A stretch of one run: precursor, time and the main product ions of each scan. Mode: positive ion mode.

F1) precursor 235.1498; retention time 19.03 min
133.1313	7
135.0534	10
147.1763	9
148.9409	12
151.1155	8
159.0067	18
163.0298	17
165.0277	21
165.9593	12
174.9961	22
175.9388	11
176.9935	8
186.8665	7
189.0289	100
190.0838	9
191.0500	41
192.1476	30
193.0313	16
215.9082	7
216.9887	74
219.9031	21
221.2720	6

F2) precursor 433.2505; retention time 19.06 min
219.0534	26
239.0843	57
289.1784	47
309.1481	32
333.8344	26
352.9915	59
356.9594	46
361.8345	45
363.9300	87
364.8967	67
365.9906	32
377.8970	58
385.2505	35
389.2425	35
407.0220	25
409.2433	65
411.8668	49
413.3344	44
415.0423	100
424.4434	32
425.4282	65
426.2493	33

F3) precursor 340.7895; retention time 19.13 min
123.1362	27
145.1784	45
149.0359	41
159.1083	36
256.1781	34
265.1215	53
267.0224	23
276.9594	78
281.0885	29
283.0219	55
285.1954	56
293.7979	67
306.1157	36
311.0535	43
315.0533	44
321.0303	63
322.1613	100
324.0254	33
329.0534	35
330.0533	39
331.0527	31
333.3964	27

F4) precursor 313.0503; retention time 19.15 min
107.1154	20
109.1291	84
110.1152	23
137.1141	17
153.0492	18
158.9905	21
165.0218	35
183.1469	18
199.2092	24
207.1469	43
216.8343	25
243.2095	21
249.0218	19
250.7719	30
251.9906	100
257.1702	39
285.0847	30
291.0217	59
293.1862	39
295.0270	92
296.1660	42
310.7443	90

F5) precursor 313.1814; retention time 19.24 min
109.1043	54
123.1114	64
187.0229	58
198.8657	53
219.0843	72
222.0530	25
227.1937	100
228.1467	81
243.1157	25
249.8966	28
250.1516	30
254.2407	33
257.0178	34
257.2394	67
258.2089	34
277.1786	27
285.8032	33
294.0216	25
295.1833	73
296.0845	36
298.0845	30
309.0842	23

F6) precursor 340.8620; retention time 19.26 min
109.0410	26
111.0217	96
167.2093	38
189.0261	27
191.1541	39
194.9596	38
201.2046	64
225.0530	30
248.0843	48
264.0944	28
265.1785	43
278.9632	39
281.1675	51
283.1263	67
293.8752	68
295.1676	66
305.9906	40
319.7199	29
322.1567	89
323.1509	79
323.3124	34
330.0260	100

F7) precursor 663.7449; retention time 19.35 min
491.5847	4
495.1237	16
495.2851	9
496.1090	7
496.3143	8
519.9280	3
551.2893	80
551.7152	5
552.2415	28
552.6908	4
553.3245	3
575.7719	3
597.6157	3
607.2878	100
607.5339	7
608.2856	22
608.4882	3
616.0852	3
637.0872	4
647.3286	6
648.2828	5
662.2443	3

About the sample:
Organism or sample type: Fungi
Instrument: amaZon X
Preparation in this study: Crude extracts of fungal strains in pure culture analysed by UPLC-ESI-MS/MS on an amaZon X ion trap.
Run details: setting: root endosphere isolate; material: crude extract of pure fungal culture; method: UPLC-ESI-MS/MS, amaZon X
Dataset: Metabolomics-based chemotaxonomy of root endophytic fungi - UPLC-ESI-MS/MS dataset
